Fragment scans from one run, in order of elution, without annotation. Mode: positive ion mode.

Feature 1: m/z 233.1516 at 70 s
<m_z>86.095 98.977 101.069 113.968 131.089 132.098 139.076 144.117 144.960 144.980 156.079 158.999 164.028 168.927 169.065 172.065 176.026 183.016 187.149 190.969 190.996 193.108 194.127 215.109 216.146 223.055 227.118 233.154</m_z>
<intensity>164 62 86 112 72 164 82 86 76 59 59 102 69 59 56 86 105 72 145 56 72 109 92 76 62 69 82 1000</intensity>

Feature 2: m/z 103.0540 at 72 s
<m_z>91.013 103.055</m_z>
<intensity>112 1000</intensity>

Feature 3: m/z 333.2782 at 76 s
<m_z>83.018 85.100 95.084 120.082 121.056 159.098 166.090 167.091 167.985 176.000 181.134 197.054 199.149 202.086 213.129 215.147 243.139 255.070 261.152 262.058 275.096 288.154 288.190 302.126 312.293 331.218 331.260 333.276</m_z>
<intensity>82 79 79 1000 66 151 693 251 71 69 85 77 66 151 66 90 222 69 108 69 85 74 98 74 77 114 476 283</intensity>

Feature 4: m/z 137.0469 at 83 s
<m_z>81.067 90.946 119.032 137.047</m_z>
<intensity>30 28 55 1000</intensity>

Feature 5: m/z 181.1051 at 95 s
<m_z>84.078 95.907 97.967 112.087 116.069 117.053 120.082 130.068 130.099 131.070 131.979 132.080 134.055 136.074 141.956 143.073 144.080 157.976 159.097 159.970 165.050 168.044 170.064 171.049 172.119 173.093 175.121 177.981</m_z>
<intensity>225 152 368 436 471 348 230 726 221 270 167 843 157 152 211 632 520 196 436 740 323 333 392 225 225 1000 686 730</intensity>

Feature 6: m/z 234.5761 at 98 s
<m_z>75.060 86.094 97.019 118.081 126.057 127.086 130.049 132.104 138.054 147.116 155.117 172.082 173.004 173.127 177.010 186.089 186.948 187.145 190.088 191.064 193.139 200.023 201.125 205.058 211.133 217.059 232.119 232.974</m_z>
<intensity>266 394 248 321 330 294 303 679 257 413 257 312 257 275 853 294 275 1000 266 321 376 312 697 294 284 275 266 248</intensity>

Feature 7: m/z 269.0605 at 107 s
<m_z>76.020 91.054 110.068 116.074 120.081 121.077 122.025 129.102 130.068 130.090 136.050 148.040 159.091 161.054 162.040 183.151 198.132 205.111 211.150 222.107 225.071 226.077 228.975 234.222 235.120 240.087 242.150 269.058</m_z>
<intensity>48 35 34 69 86 60 70 56 78 53 36 230 55 39 98 41 57 37 34 34 1000 91 36 35 44 44 39 103</intensity>

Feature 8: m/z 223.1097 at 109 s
<m_z>86.097 116.074 120.082 121.084 129.104 143.121 147.115 149.060 166.089 175.119 177.102 186.127 197.097 205.094 214.132 217.112 223.110</m_z>
<intensity>41 30 1000 121 81 32 50 41 806 48 457 34 36 63 48 32 644</intensity>

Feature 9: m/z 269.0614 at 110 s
<m_z>76.021 104.056 116.086 120.082 121.080 122.023 122.061 129.108 130.089 136.076 138.040 143.117 147.109 148.040 149.043 155.075 162.040 201.122 211.146 225.072 226.078 227.021 235.115 252.131 254.154 258.161 267.142 269.064</m_z>
<intensity>85 36 37 75 124 136 90 37 36 48 45 36 47 160 85 44 90 46 44 1000 92 41 46 54 55 45 39 158</intensity>

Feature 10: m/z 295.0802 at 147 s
<m_z>76.928 84.044 86.095 104.050 120.077 126.022 127.027 129.102 142.070 142.123 159.097 183.107 185.163 187.142 199.184 201.125 202.085 212.007 213.003 214.105 215.137 234.093 236.097 272.075 272.160 283.781 285.157 295.079</m_z>
<intensity>62 110 431 112 83 403 102 134 221 79 68 110 74 144 113 93 64 469 66 62 76 64 100 66 79 79 104 1000</intensity>

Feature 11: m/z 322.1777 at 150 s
<m_z>86.095 90.057 110.073 116.072 119.051 120.081 121.084 122.058 129.101 136.077 143.117 147.113 156.079 157.098 157.127 166.087 175.117 177.100 181.135 199.183 205.099 227.103 246.188 287.126 294.180 295.180 303.187 320.154</m_z>
<intensity>526 144 225 257 144 1000 122 122 675 296 188 174 215 318 147 484 132 147 144 110 235 117 110 191 120 115 249 174</intensity>

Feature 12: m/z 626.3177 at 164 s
<m_z>86.094 110.072 120.080 136.076 171.114 199.109 215.140 217.120 218.122 219.152 220.157 227.101 243.137 247.147 258.108 278.140 362.202 378.175 380.185 381.190 384.668 429.234 436.187 507.220 623.325 623.838 624.289 626.320</m_z>
<intensity>58 59 98 264 59 117 146 1000 152 82 74 145 59 174 64 59 71 81 273 73 67 92 68 55 153 60 75 572</intensity>

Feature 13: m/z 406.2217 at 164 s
<m_z>86.097 104.052 110.069 116.074 120.082 129.103 132.104 143.119 147.114 166.086 167.113 175.074 197.134 201.124 215.137 228.140 233.128 233.170 242.133 243.142 246.184 261.159 351.140 388.191 389.225 394.190 404.214 406.225</m_z>
<intensity>442 128 114 116 1000 246 143 180 203 172 138 112 101 120 145 124 128 279 174 167 198 122 107 136 215 151 198 651</intensity>

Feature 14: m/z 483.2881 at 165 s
<m_z>86.097 120.080 129.067 130.069 136.077 147.115 159.094 159.112 173.130 185.097 185.167 187.110 187.148 213.091 215.141 296.131 314.139 334.149 367.225 374.207 409.210 417.209 427.229 474.289 480.239 481.217 481.264 483.289</m_z>
<intensity>235 257 111 121 177 109 127 138 143 134 114 118 150 259 395 223 165 109 118 154 145 453 109 134 112 232 592 1000</intensity>

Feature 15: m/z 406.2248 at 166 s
<m_z>84.043 86.096 110.071 120.082 121.082 129.103 130.102 136.077 157.063 185.167 203.125 207.115 213.131 233.169 234.164 242.144 245.136 246.177 261.161 270.148 288.106 313.166 377.229 398.231 404.217 404.251 404.684 406.225</m_z>
<intensity>47 437 86 1000 62 84 43 99 88 54 53 50 44 285 56 88 54 55 234 82 112 56 45 58 44 58 65 426</intensity>

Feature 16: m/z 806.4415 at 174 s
<m_z>120.081 136.078 186.088 186.112 200.105 212.106 229.130 233.169 257.123 261.147 300.163 318.182 319.176 333.152 404.201 411.201 417.225 447.238 489.288 517.291 528.284 560.326 588.310 589.336 803.410 803.749 804.425 806.441</m_z>
<intensity>88 49 70 51 145 101 62 68 89 47 49 171 58 58 58 58 56 57 64 62 53 60 57 60 89 49 90 1000</intensity>

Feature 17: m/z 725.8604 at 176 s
<m_z>120.082 129.104 136.074 170.067 181.099 183.116 187.145 193.102 195.088 199.107 226.120 253.096 275.123 309.177 314.130 338.183 352.181 413.233 429.265 438.115 445.202 505.790 519.232 645.341 722.371 723.320 723.357 725.859</m_z>
<intensity>113 131 138 109 98 96 125 88 133 105 88 195 92 78 86 80 92 99 96 76 88 86 84 98 78 101 140 1000</intensity>

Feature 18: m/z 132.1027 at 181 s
<m_z>86.096 90.946 104.009 132.104</m_z>
<intensity>696 35 54 1000</intensity>

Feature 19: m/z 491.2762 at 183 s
<m_z>86.096 110.072 120.082 129.105 136.077 145.061 146.064 159.088 171.116 177.105 183.148 187.145 205.099 223.157 229.156 251.159 263.133 271.112 277.121 279.174 291.196 295.153 375.201 376.212 417.158 488.248 489.269 491.276</m_z>
<intensity>218 144 222 194 374 509 135 173 112 169 118 112 216 140 247 159 171 114 114 118 112 114 118 123 146 144 288 1000</intensity>

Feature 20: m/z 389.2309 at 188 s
<m_z>86.096 120.080 121.081 129.102 130.103 131.083 147.076 151.047 159.085 166.078 177.129 186.127 191.114 199.090 231.082 235.120 260.200 273.129 277.115 309.212 313.151 333.214 347.260 351.179 370.758 387.200 387.251 389.233</m_z>
<intensity>234 519 280 173 178 206 229 178 182 168 192 178 556 192 173 201 271 187 248 182 360 187 178 220 168 406 229 1000</intensity>

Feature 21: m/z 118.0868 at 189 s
<m_z>91.052 118.087</m_z>
<intensity>133 1000</intensity>

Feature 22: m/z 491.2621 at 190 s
<m_z>86.093 120.081 130.069 134.062 136.074 145.062 159.092 160.096 166.065 169.078 187.073 199.125 202.129 213.090 245.128 260.128 301.153 345.171 371.240 373.168 375.177 403.225 403.732 412.230 473.753 475.201 488.210 489.283</m_z>
<intensity>505 1000 271 344 260 302 417 370 375 333 354 255 339 547 354 276 276 422 495 307 260 286 312 495 417 292 307 823</intensity>

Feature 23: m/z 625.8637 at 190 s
<m_z>86.096 136.075 185.059 187.147 204.098 211.146 213.129 217.085 218.083 219.136 226.156 229.125 233.095 279.145 296.147 303.169 320.123 443.184 465.210 480.700 535.736 567.329 584.367 606.358 622.346 622.820 623.322 625.868</m_z>
<intensity>260 252 189 327 201 177 193 228 264 323 209 272 205 209 193 201 181 197 173 193 201 189 201 181 240 173 209 1000</intensity>

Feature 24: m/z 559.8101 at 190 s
<m_z>86.096 120.082 129.102 136.076 145.034 166.085 185.032 187.110 191.117 201.130 215.141 217.130 224.100 225.124 229.158 244.098 244.170 249.126 351.187 404.703 451.319 466.206 490.253 557.829 557.928 558.231 558.310 559.808</m_z>
<intensity>633 348 182 390 189 186 159 292 201 227 477 235 265 186 375 174 208 167 223 159 182 189 246 167 182 227 473 1000</intensity>

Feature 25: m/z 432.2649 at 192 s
<m_z>86.097 87.098 120.081 129.103 130.091 132.106 136.078 147.116 155.088 155.107 172.061 175.117 185.135 189.130 204.138 245.135 249.164 277.154 279.097 347.122 349.135 354.171 374.718 389.254 394.709 429.717 430.239 432.268</m_z>
<intensity>775 156 764 150 169 161 150 258 136 128 133 144 133 153 156 136 169 158 150 150 147 122 153 122 153 219 144 1000</intensity>

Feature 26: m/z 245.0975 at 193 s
<m_z>76.039 115.052 116.018 124.079 139.019 140.033 142.070 144.015 147.118 162.022 167.109 169.084 170.058 171.066 189.770 209.164 210.077 212.083 212.153 214.103 216.005 216.089 222.076 236.117 245.100</m_z>
<intensity>27 37 76 18 28 27 100 177 35 199 38 42 34 39 52 24 30 29 32 33 43 15 51 33 1000</intensity>

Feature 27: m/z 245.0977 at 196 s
<m_z>76.037 86.094 103.051 116.018 123.995 130.084 143.092 144.013 156.076 162.010 162.105 182.112 187.151 191.107 199.090 209.042 212.091 222.039 226.083 228.202 245.097</m_z>
<intensity>59 54 102 97 54 70 94 172 91 59 81 54 59 75 62 46 73 54 73 73 1000</intensity>

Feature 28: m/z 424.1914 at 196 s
<m_z>124.077 138.093 180.104 181.106 301.154 303.172 304.176 381.233 422.185</m_z>
<intensity>63 35 707 79 35 1000 151 52 31</intensity>

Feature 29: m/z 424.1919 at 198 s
<m_z>86.098 124.076 180.104 181.107 210.061 303.171 304.176 332.844 377.144 381.234</m_z>
<intensity>62 54 1000 132 31 963 156 35 52 62</intensity>

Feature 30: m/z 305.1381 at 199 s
<m_z>106.068 109.067 109.099 120.087 124.076 138.127 147.033 162.069 170.067 176.072 180.102 181.113 191.109 213.082 215.113 231.109 239.060 245.126 253.144 271.209 273.119 283.356 285.147 289.228 299.682 303.174 303.231 305.139</m_z>
<intensity>63 62 46 106 123 46 48 45 46 66 1000 202 55 65 49 83 45 52 45 48 59 57 57 80 54 183 55 999</intensity>

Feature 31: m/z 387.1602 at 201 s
<m_z>86.096 110.072 116.069 120.082 121.085 126.089 136.076 162.095 180.103 181.104 303.174 305.188 306.188 385.179 385.226</m_z>
<intensity>63 42 38 172 35 36 31 33 1000 89 216 151 35 32 32</intensity>

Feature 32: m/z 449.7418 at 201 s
<m_z>86.095 103.053 120.081 129.108 136.076 147.120 162.094 187.148 205.098 207.113 208.116 216.103 231.109 235.111 246.185 263.136 270.143 300.151 308.113 316.142 317.132 380.966 406.222 440.727 447.164 447.246 448.224 449.740</m_z>
<intensity>418 93 472 166 216 90 174 79 148 1000 146 90 80 344 113 82 79 105 146 95 110 85 98 107 80 93 177 489</intensity>

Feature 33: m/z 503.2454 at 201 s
<m_z>84.043 86.097 120.079 130.064 136.078 143.121 173.128 197.132 201.128 204.137 215.144 216.150 229.157 230.164 245.189 261.096 270.157 277.122 302.156 374.161 376.172 386.202 465.259 486.277 500.259 501.218 501.284 503.243</m_z>
<intensity>279 534 894 303 438 510 216 303 341 255 322 322 293 433 269 226 245 221 577 293 240 255 221 236 327 264 264 1000</intensity>

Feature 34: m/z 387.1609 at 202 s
<m_z>120.080 126.092 180.078 180.104 181.107 303.172 304.180 305.189 306.195</m_z>
<intensity>85 38 35 1000 98 205 46 234 62</intensity>

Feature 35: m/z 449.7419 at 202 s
<m_z>86.096 120.081 121.084 129.105 130.068 136.080 159.091 162.093 183.112 207.114 208.119 211.144 216.113 235.109 270.147 282.129 297.155 306.125 306.172 308.118 325.149 332.691 435.223 440.720 447.215 447.283 448.219 449.739</m_z>
<intensity>329 541 196 285 169 162 135 193 188 952 200 145 133 650 147 172 133 133 159 176 167 157 184 159 229 227 188 1000</intensity>

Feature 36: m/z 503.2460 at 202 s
<m_z>86.095 104.055 120.080 130.065 136.075 143.122 159.115 173.126 175.130 189.123 200.123 201.128 203.142 229.156 242.139 244.170 287.124 300.110 324.167 373.200 376.229 379.159 383.261 485.228 500.235 500.287 501.277 503.246</m_z>
<intensity>389 280 825 214 371 306 310 773 266 245 231 393 450 559 218 428 253 223 266 231 319 218 349 445 327 384 227 1000</intensity>

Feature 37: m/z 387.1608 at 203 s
<m_z>86.095 120.081 121.087 124.078 180.104 181.105 195.109 303.173 304.180 305.189 306.189 385.138 385.179 385.219</m_z>
<intensity>49 210 39 39 1000 90 31 171 37 253 63 34 34 41</intensity>

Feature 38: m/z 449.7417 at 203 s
<m_z>86.095 118.062 120.082 121.086 129.099 130.055 134.094 146.029 147.109 180.103 187.145 207.116 215.141 235.103 236.114 279.175 303.177 306.188 334.162 337.198 431.206 432.214 440.737 441.236 447.235 447.267 448.217 449.739</m_z>
<intensity>874 185 1000 157 206 157 192 164 308 248 175 629 164 262 276 245 189 182 199 161 231 189 224 192 346 231 269 734</intensity>

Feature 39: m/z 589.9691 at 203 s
<m_z>86.096 130.067 132.084 136.080 159.093 181.110 183.114 187.087 187.145 193.098 227.108 246.116 253.094 272.180 345.188 369.190 386.218 387.216 452.466 461.245 474.231 515.261 517.280 584.298 586.641 587.318 588.315 589.967</m_z>
<intensity>225 156 130 212 214 114 169 114 111 124 112 261 145 259 130 126 253 109 126 125 230 176 172 218 128 144 113 1000</intensity>

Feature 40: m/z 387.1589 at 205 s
<m_z>110.068 118.065 120.082 134.098 155.100 167.093 171.115 180.103 181.104 182.074 195.066 223.101 229.158 246.191 248.097 273.123 280.198 303.159 305.182 306.191 311.194 342.250 346.086 351.665 377.172 384.708 385.172 385.264</m_z>
<intensity>43 41 190 76 46 43 52 1000 84 48 48 73 84 53 42 101 42 42 95 98 55 45 42 46 67 95 71 83</intensity>

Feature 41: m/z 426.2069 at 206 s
<m_z>126.093 180.103 181.106 305.187 306.193 424.189 426.203</m_z>
<intensity>35 1000 105 579 92 101 32</intensity>

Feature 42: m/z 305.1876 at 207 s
<m_z>86.094 108.079 113.077 120.084 121.089 124.077 133.100 141.063 143.097 157.099 164.088 165.109 165.134 166.081 180.104 181.108 222.137 229.105 231.117 240.052 245.107 245.170 253.199 258.117 271.206 280.943 281.157 287.149</m_z>
<intensity>83 173 83 204 136 92 144 80 78 134 78 75 88 126 1000 153 90 80 105 78 78 131 358 78 151 88 95 100</intensity>

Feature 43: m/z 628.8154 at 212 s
<m_z>86.098 87.056 110.070 120.083 129.105 130.064 131.082 159.120 171.114 173.089 187.146 201.090 201.127 207.112 237.124 260.142 285.089 290.105 343.168 498.217 500.233 533.182 551.281 552.239 625.314 625.803 626.374 628.813</m_z>
<intensity>226 240 385 447 322 298 255 269 385 288 231 413 284 428 264 293 312 332 462 250 284 279 279 236 351 341 231 1000</intensity>

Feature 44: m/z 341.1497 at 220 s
<m_z>84.040 93.069 112.114 125.088 139.079 145.051 147.122 151.115 174.094 180.042 181.119 187.033 193.068 203.036 206.202 209.052 224.178 239.144 247.083 257.152 277.197 317.107 327.777 329.184 333.137 334.287 339.136 341.153</m_z>
<intensity>126 126 122 143 148 117 130 117 122 135 117 117 143 117 213 152 135 130 135 143 148 165 143 139 139 122 187 1000</intensity>

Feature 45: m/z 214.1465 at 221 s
<m_z>93.069 116.072 117.077 121.104 127.089 143.997 157.016 160.085 168.144 181.052 183.025 183.088 190.963 192.095 201.010 201.156 201.201 202.140 210.075 210.104 214.146</m_z>
<intensity>75 325 47 98 108 129 71 139 186 88 112 105 54 136 61 136 64 54 71 98 1000</intensity>

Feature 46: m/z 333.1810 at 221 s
<m_z>86.093 123.081 148.079 165.082 181.123 199.124 205.086 209.129 218.124 236.129 249.034 251.081 253.201 255.219 271.137 285.151 286.149 292.721 295.172 313.173 314.186 324.110 326.214 330.873 331.147 331.198 331.227 333.182</m_z>
<intensity>176 56 74 104 70 68 59 74 70 250 101 86 83 126 77 68 77 92 59 81 63 61 59 81 74 133 101 1000</intensity>

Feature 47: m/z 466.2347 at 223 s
<m_z>86.094 121.093 159.093 166.091 185.129 201.122 210.128 211.124 212.132 245.157 253.096 257.124 270.140 283.143 285.162 286.156 305.182 329.158 343.168 344.175 345.175 346.178 424.175 459.766 461.271 463.271 464.267 466.233</m_z>
<intensity>180 61 63 89 74 71 77 118 74 78 60 57 63 89 311 75 66 62 217 1000 281 70 67 74 111 61 95 728</intensity>

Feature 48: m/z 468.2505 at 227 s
<m_z>120.082 130.067 130.087 136.074 157.097 171.107 189.115 211.125 214.091 259.211 261.156 262.100 270.138 271.140 277.216 285.165 321.174 343.167 344.176 345.185 371.255 431.259 447.320 465.255 465.322 466.242 466.286 468.251</m_z>
<intensity>110 72 66 76 70 89 82 73 76 70 62 62 77 103 91 122 75 232 1000 146 97 66 82 84 72 215 73 874</intensity>

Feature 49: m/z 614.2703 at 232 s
<m_z>148.004 171.119 208.065 211.148 221.100 238.074 255.117 295.212 299.143 301.119 319.241 337.256 359.239 395.267 454.289 462.267 463.270 480.278 481.278 484.251 498.287 499.287 502.262 520.271 533.345 596.245 612.307 612.372</m_z>
<intensity>219 113 140 158 131 117 112 147 146 126 128 234 131 155 117 1000 198 273 149 358 450 126 406 666 108 113 149 261</intensity>

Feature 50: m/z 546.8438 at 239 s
<m_z>80.056 89.060 90.064 102.069 133.087 155.100 166.094 177.115 186.127 188.104 199.129 210.123 219.128 221.142 230.139 232.131 243.154 265.166 276.157 295.698 298.169 342.178 462.271 534.203 535.209 538.328 539.617 546.838</m_z>
<intensity>137 1000 162 120 673 82 260 509 132 292 232 101 96 273 84 185 138 183 152 106 157 87 85 144 120 147 82 299</intensity>

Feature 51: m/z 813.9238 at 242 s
<m_z>126.022 147.115 180.106 199.147 223.145 226.154 241.197 263.139 319.243 337.253 355.262 462.267 463.271 480.280 481.280 482.282 483.271 498.282 500.214 516.307 518.226 526.208 527.235 536.245 545.240 811.402 811.885 812.383</m_z>
<intensity>266 84 61 91 61 55 59 66 194 221 101 1000 301 801 284 108 84 313 79 145 117 58 92 57 68 81 74 68</intensity>

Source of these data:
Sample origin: Mus musculus
MS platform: maXis
Preparation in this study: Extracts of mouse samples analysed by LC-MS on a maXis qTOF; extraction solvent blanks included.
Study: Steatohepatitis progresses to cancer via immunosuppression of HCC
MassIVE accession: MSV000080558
